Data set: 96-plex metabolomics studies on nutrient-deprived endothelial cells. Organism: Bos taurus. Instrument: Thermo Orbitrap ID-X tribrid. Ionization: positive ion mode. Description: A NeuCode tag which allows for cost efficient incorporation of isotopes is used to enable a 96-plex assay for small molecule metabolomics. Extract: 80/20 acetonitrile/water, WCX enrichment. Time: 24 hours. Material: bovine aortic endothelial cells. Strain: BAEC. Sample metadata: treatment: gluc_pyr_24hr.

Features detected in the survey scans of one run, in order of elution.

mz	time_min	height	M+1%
219.253	10.87	7.5e5	-
213.250	10.87	6.5e5	-
212.244	10.87	6.1e5	-
217.236	10.87	4.9e5	-
218.246	10.87	3.7e5	-
216.141	10.87	2.4e5	-
217.230	10.87	2.3e5	-
300.291	10.89	1.9e5	20
294.340	10.89	1.1e5	-
245.238	10.89	6.0e5	-
236.251	10.89	2.2e5	-
240.197	10.89	1.6e5	-
243.252	10.89	1.5e5	-
218.249	10.90	5.6e5	-
219.255	10.90	3.0e5	-
301.343	10.92	1.9e5	-
298.322	10.92	1.5e5	-
295.289	10.92	1.2e5	-
238.224	10.92	1.7e5	-
239.270	10.92	1.2e5	-
211.214	10.93	1.1e6	19
214.230	10.93	1.1e6	22
210.208	10.93	1.1e6	-
214.215	10.93	9.9e5	5
214.220	10.93	7.3e5	10
217.249	10.93	6.9e5	-
217.230	10.93	6.8e5	8
210.195	10.93	2.5e5	-
212.224	10.93	1.6e5	-
212.220	10.93	1.4e5	-
212.215	10.93	1.1e5	-
216.282	10.93	1.1e5	-
299.328	10.94	2.1e5	22
298.324	10.94	1.6e5	25
299.249	10.94	1.3e5	-
213.224	10.95	7.4e5	-
213.230	10.95	3.2e5	-
213.126	10.95	3.0e5	-
214.123	10.95	1.7e5	-
216.246	10.98	1.1e5	-
